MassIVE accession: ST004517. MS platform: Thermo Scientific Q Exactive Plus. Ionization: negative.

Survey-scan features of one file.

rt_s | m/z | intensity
221 | 231.1352 | 4.2e5
221 | 379.1724 | 2.4e5
225 | 89.0245 | 1.0e6
225 | 581.2315 | 8.0e5
226 | 227.1404 | 6.7e5
227 | 570.1358 | 5.9e5
227 | 536.2102 | 3.4e5
229 | 389.0728 | 4.0e5
229 | 227.1040 | 5.1e5
229 | 219.0512 | 1.7e5
229 | 308.1102 | 1.5e5
229 | 246.1348 | 2.0e5
229 | 503.1933 | 1.9e5
231 | 363.1776 | 5.0e5
231 | 260.1143 | 1.0e5
232 | 316.1516 | 1.0e5
233 | 238.0724 | 1.4e5
233 | 206.0461 | 4.1e5
233 | 326.1110 | 1.2e5
234 | 117.0558 | 6.1e5
234 | 165.0307 | 4.8e5
234 | 259.1302 | 7.8e5
234 | 153.0195 | 1.5e5
234 | 461.1893 | 1.3e5
234 | 284.0891 | 1.2e5
237 | 89.0245 | 1.0e6
238 | 121.0407 | 2.0e5
240 | 395.1824 | 1.2e5
240 | 189.0407 | 1.1e5
241 | 450.2094 | 1.0e6
241 | 216.0879 | 1.4e5
241 | 269.1146 | 1.2e5
241 | 184.0617 | 5.5e5
241 | 513.2051 | 1.1e5
242 | 361.1620 | 1.4e5
243 | 354.1058 | 1.4e5
243 | 141.0558 | 1.1e5
243 | 229.1559 | 8.2e5
243 | 289.1408 | 1.4e5
244 | 89.0246 | 9.4e5
244 | 389.0729 | 2.9e5
244 | 302.1360 | 1.0e5
244 | 393.1882 | 1.0e5
244 | 275.1252 | 2.8e5
244 | 535.2261 | 1.7e5
244 | 231.1352 | 1.1e5
245 | 366.1057 | 1.9e5
245 | 253.1197 | 1.8e5
245 | 321.1094 | 1.9e5
247 | 421.1832 | 1.8e5
248 | 313.0569 | 1.4e5
249 | 337.1409 | 9.7e5
249 | 362.1319 | 3.1e5
249 | 149.0278 | 2.9e5
249 | 400.1364 | 1.2e5
249 | 422.2048 | 1.1e5
250 | 536.2103 | 1.7e5
250 | 549.2782 | 1.4e5
250 | 386.1684 | 8.1e5
250 | 349.1619 | 3.1e5
250 | 356.1831 | 1.4e5
251 | 449.1641 | 1.2e5
252 | 145.0508 | 3.6e5
253 | 138.0562 | 1.0e5
253 | 149.0278 | 8.4e5
253 | 191.0563 | 1.1e5
254 | 176.0388 | 4.5e5
254 | 770.2966 | 1.3e5
255 | 355.1626 | 4.5e5
255 | 519.2676 | 2.6e5
255 | 282.1826 | 1.7e5
255 | 525.1732 | 1.0e5
255 | 345.1782 | 1.3e5
255 | 302.1361 | 1.0e5
255 | 333.1671 | 1.0e5
256 | 378.1310 | 2.6e5
256 | 492.2567 | 1.1e5
257 | 161.0821 | 7.7e5
257 | 359.0625 | 4.3e5
257 | 230.9971 | 1.1e5
258 | 535.2261 | 1.9e5
258 | 507.2310 | 1.2e5
258 | 316.1516 | 3.1e5
258 | 511.2147 | 1.3e5
259 | 425.2045 | 3.5e5
259 | 193.0542 | 1.7e5
259 | 251.1040 | 1.6e5
260 | 365.0185 | 3.2e5
260 | 302.1723 | 1.0e5
261 | 303.1199 | 4.1e5
261 | 370.1731 | 1.3e5
261 | 300.0549 | 1.1e5
261 | 289.1407 | 2.0e5
262 | 569.2465 | 5.2e5
262 | 545.1294 | 3.6e5
262 | 517.2513 | 1.7e5
262 | 306.1309 | 8.0e5
262 | 211.0614 | 2.6e5
263 | 452.1711 | 8.5e5
263 | 278.1148 | 1.3e5
263 | 515.1668 | 1.1e5
265 | 272.1254 | 6.4e5
265 | 254.0672 | 4.0e5
265 | 359.1570 | 2.2e5
265 | 472.1586 | 1.9e5
265 | 335.1210 | 9.9e4
265 | 406.1832 | 2.1e5
266 | 317.1355 | 4.1e5
266 | 510.1765 | 2.5e5
266 | 557.1737 | 1.2e5
266 | 187.0614 | 1.3e5
266 | 123.0452 | 1.2e5
267 | 666.2266 | 6.2e5
267 | 315.0657 | 1.8e5
267 | 745.3378 | 1.3e5
268 | 227.1041 | 3.1e5
268 | 430.1765 | 2.0e5
268 | 189.0771 | 4.3e5
268 | 365.1356 | 2.3e5
269 | 465.1186 | 2.5e5
269 | 116.0717 | 2.4e5
269 | 221.0933 | 2.3e5
269 | 175.0613 | 2.1e5
269 | 441.1880 | 2.1e5
269 | 213.0770 | 1.9e5
270 | 330.1672 | 3.9e5
270 | 202.0724 | 2.2e5
270 | 359.1392 | 1.9e5
270 | 525.1728 | 1.4e5
271 | 204.0303 | 6.6e5
271 | 183.0300 | 1.2e5
271 | 629.1833 | 3.3e5
271 | 271.0702 | 2.9e5
271 | 249.0882 | 2.8e5
271 | 429.1542 | 2.2e5
271 | 116.0505 | 2.0e5
271 | 349.0131 | 1.1e5
272 | 439.1357 | 4.6e5
272 | 391.2090 | 3.3e5
272 | 452.1886 | 2.3e5
272 | 285.1458 | 1.7e5
272 | 526.2520 | 1.5e5
272 | 204.0803 | 1.4e5
272 | 476.2254 | 1.2e5
272 | 357.1305 | 1.1e5
272 | 431.2297 | 1.0e5
272 | 89.0244 | 1.0e6
272 | 449.1427 | 3.5e5
272 | 332.1275 | 1.4e5
273 | 656.2310 | 1.1e5
273 | 342.1307 | 1.3e5
274 | 608.2212 | 1.1e5
274 | 243.1240 | 1.5e5
275 | 172.9915 | 5.4e5
275 | 235.1090 | 2.8e5
275 | 287.1614 | 2.2e5
275 | 293.1509 | 1.2e5
276 | 358.1621 | 1.8e5
276 | 285.0618 | 1.8e5
277 | 780.4113 | 2.4e5
277 | 289.1407 | 1.7e5
277 | 265.1196 | 1.2e5
277 | 536.1922 | 1.1e5
277 | 284.1254 | 1.1e5
277 | 271.1302 | 1.0e5
277 | 383.1462 | 9.9e4
278 | 265.0931 | 6.6e5
278 | 389.0727 | 5.6e5
278 | 618.3355 | 1.2e5
279 | 258.0444 | 1.9e5
279 | 261.0882 | 1.9e5
280 | 258.0522 | 1.8e5
280 | 279.0988 | 7.1e5
280 | 321.0479 | 1.0e5
281 | 253.0833 | 4.7e5
281 | 448.1727 | 1.5e5
281 | 351.1201 | 1.1e5
281 | 324.0233 | 3.5e5
281 | 216.1243 | 2.2e5
281 | 312.1931 | 1.5e5
281 | 357.0764 | 1.1e5
282 | 291.0986 | 1.1e5
282 | 343.1877 | 1.3e5
283 | 146.0460 | 1.3e5
284 | 315.0658 | 3.5e5
284 | 221.1032 | 1.6e5
284 | 211.0072 | 1.3e5
285 | 293.1145 | 6.6e5
285 | 355.1623 | 1.0e5
285 | 190.0545 | 3.9e5
285 | 494.1992 | 1.0e5
286 | 222.0773 | 2.0e5
287 | 247.1090 | 4.8e5
287 | 373.1728 | 3.4e5
287 | 390.1308 | 3.1e5
287 | 436.1688 | 1.0e5
287 | 564.1881 | 9.9e4
287 | 313.0568 | 1.8e5
289 | 450.1454 | 7.4e5
289 | 365.1356 | 3.0e5
